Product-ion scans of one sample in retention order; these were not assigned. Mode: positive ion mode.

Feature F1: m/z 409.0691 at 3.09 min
(96.052) 20; (98.060) 20; (124.979) 19; (255.000) 29; (267.071) 25;
(297.031) 33; (312.057) 23; (356.075) 21; (381.081) 100; (405.099) 39

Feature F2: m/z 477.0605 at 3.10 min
(267.068) 100; (268.070) 22; (270.035) 56; (289.054) 22; (319.092) 25;
(321.065) 44; (341.002) 28; (341.085) 27; (381.070) 66; (404.083) 28

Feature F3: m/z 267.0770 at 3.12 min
(95.028) 8; (100.076) 14; (102.071) 4; (108.054) 4; (110.073) 16;
(112.044) 24; (113.019) 5; (115.064) 12; (120.041) 11; (267.081) 100

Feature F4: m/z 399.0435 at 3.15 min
(95.071) 48; (110.068) 47; (125.066) 100; (128.085) 58; (155.078) 57;
(279.039) 67; (295.052) 62; (335.104) 53; (384.056) 53; (392.123) 49

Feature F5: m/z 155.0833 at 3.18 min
(95.056) 13; (98.056) 56; (99.085) 49; (100.094) 11; (110.055) 23;
(111.053) 11; (114.090) 18; (121.072) 11; (127.084) 100; (155.083) 23

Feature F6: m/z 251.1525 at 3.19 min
(93.040) 21; (94.042) 4; (95.056) 10; (107.054) 3; (110.071) 100;
(111.077) 6; (119.039) 3; (121.045) 3; (136.059) 12; (251.149) 19

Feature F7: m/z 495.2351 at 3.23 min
(95.055) 2; (110.070) 100; (111.067) 7; (136.061) 17; (251.152) 23;
(252.146) 9; (267.082) 3; (364.075) 8; (384.071) 3; (452.070) 5

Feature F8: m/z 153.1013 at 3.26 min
(82.058) 20; (94.047) 24; (95.059) 33; (98.058) 57; (99.085) 53;
(107.057) 28; (109.073) 37; (110.057) 100; (123.084) 32; (127.084) 36

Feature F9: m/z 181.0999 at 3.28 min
(93.050) 90; (95.064) 38; (97.074) 52; (109.077) 39; (114.047) 45;
(120.060) 30; (121.064) 100; (125.067) 65; (153.098) 49; (163.079) 43

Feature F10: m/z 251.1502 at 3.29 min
(93.043) 15; (94.036) 5; (95.061) 2; (109.054) 3; (110.070) 100;
(111.069) 4; (119.033) 9; (121.058) 3; (136.059) 15; (251.150) 12

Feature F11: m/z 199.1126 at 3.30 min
(97.070) 22; (98.056) 28; (99.096) 14; (115.059) 18; (119.056) 28;
(121.077) 21; (125.067) 38; (130.065) 100; (153.110) 13; (154.095) 20

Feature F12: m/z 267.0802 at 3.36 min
(106.069) 100; (109.047) 24; (112.035) 46; (113.027) 47; (122.059) 51;
(136.069) 31; (138.051) 38; (140.030) 34; (144.077) 41; (265.030) 33

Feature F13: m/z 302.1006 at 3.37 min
(98.056) 40; (103.046) 28; (112.071) 60; (130.066) 100; (131.073) 35;
(144.043) 29; (158.062) 32; (265.178) 34; (273.078) 29; (300.001) 33

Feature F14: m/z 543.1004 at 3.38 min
(267.084) 43; (292.067) 26; (297.105) 64; (298.105) 62; (299.042) 30;
(302.103) 100; (317.039) 26; (334.989) 56; (386.096) 33; (543.104) 47

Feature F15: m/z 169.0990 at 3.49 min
(96.079) 20; (97.082) 21; (98.059) 100; (100.070) 18; (113.952) 18;
(115.047) 18; (122.120) 19; (141.106) 13

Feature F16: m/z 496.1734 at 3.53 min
(110.069) 10; (136.060) 100; (137.060) 12; (252.107) 13; (267.079) 5;
(300.095) 6; (317.028) 15; (340.039) 5; (452.086) 25; (453.076) 8

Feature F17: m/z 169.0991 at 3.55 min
(96.077) 100; (98.051) 48; (102.042) 20; (107.075) 38; (109.061) 27;
(110.877) 9; (112.045) 28; (120.075) 30; (122.098) 21; (134.085) 23

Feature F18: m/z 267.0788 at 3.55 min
(95.055) 17; (107.051) 53; (110.057) 39; (111.065) 17; (113.025) 17;
(114.032) 14; (115.013) 14; (117.066) 15; (136.071) 15; (267.081) 100

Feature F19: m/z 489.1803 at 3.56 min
(98.052) 3; (107.045) 2; (125.069) 100; (126.074) 5; (153.100) 7;
(181.101) 33; (245.092) 17; (246.101) 3; (267.084) 2; (407.090) 3

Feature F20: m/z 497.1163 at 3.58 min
(136.059) 100; (137.047) 18; (252.114) 31; (254.107) 27; (299.015) 18;
(317.025) 64; (344.002) 23; (350.034) 21; (452.076) 60; (453.087) 50

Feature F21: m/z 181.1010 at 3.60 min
(91.050) 51; (106.054) 45; (109.045) 54; (113.056) 37; (113.973) 44;
(120.064) 69; (121.060) 48; (125.068) 72; (133.083) 100; (179.060) 45

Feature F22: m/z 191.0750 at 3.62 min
(91.049) 33; (95.054) 24; (103.051) 81; (105.067) 28; (107.050) 100;
(109.033) 20; (115.053) 87; (116.057) 33; (117.069) 23; (121.025) 46

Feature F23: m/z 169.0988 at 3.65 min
(93.038) 10; (96.076) 19; (97.083) 9; (98.056) 100; (106.067) 21;
(109.050) 9; (113.124) 8; (125.099) 20; (141.104) 16; (152.063) 12

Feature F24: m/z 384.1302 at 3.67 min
(136.063) 32; (138.092) 12; (144.049) 14; (276.067) 10; (299.011) 23;
(299.141) 11; (317.025) 22; (342.007) 19; (382.165) 18; (384.134) 100

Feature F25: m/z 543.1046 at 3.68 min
(267.072) 15; (296.092) 22; (297.080) 16; (297.191) 11; (298.105) 10;
(299.102) 11; (301.112) 12; (317.027) 14; (479.103) 11; (543.109) 100

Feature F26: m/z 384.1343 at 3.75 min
(136.059) 16; (138.088) 9; (222.090) 4; (264.056) 3; (267.090) 4;
(270.099) 3; (312.155) 5; (317.031) 4; (382.146) 3; (384.132) 100

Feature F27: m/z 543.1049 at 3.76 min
(296.093) 20; (297.090) 15; (298.104) 11; (299.020) 7; (299.141) 6;
(301.130) 15; (302.143) 8; (317.030) 21; (479.118) 7; (543.100) 100

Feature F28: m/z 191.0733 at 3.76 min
(91.050) 32; (103.052) 100; (104.060) 23; (105.066) 33; (107.050) 45;
(115.052) 85; (117.067) 25; (121.060) 16; (125.023) 20; (131.047) 26

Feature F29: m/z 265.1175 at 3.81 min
(91.050) 12; (97.043) 6; (107.050) 100; (108.059) 10; (113.068) 41;
(114.042) 16; (119.055) 8; (130.059) 14; (263.100) 11; (265.116) 30

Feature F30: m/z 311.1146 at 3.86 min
(97.030) 5; (100.076) 6; (107.047) 30; (123.075) 5; (136.053) 7;
(269.030) 7; (287.024) 17; (293.158) 100; (294.168) 15; (296.074) 6

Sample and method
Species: Bacteria (unidentified marine isolate)
Acquired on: micrOTOF-Q II
Preparation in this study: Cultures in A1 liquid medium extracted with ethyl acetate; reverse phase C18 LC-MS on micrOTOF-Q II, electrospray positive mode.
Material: bacterial culture extract
Medium: A1 liquid medium
Extract: ethyl acetate
Setting: cnidarian-associated
Method: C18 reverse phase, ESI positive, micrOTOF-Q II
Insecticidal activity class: C
Data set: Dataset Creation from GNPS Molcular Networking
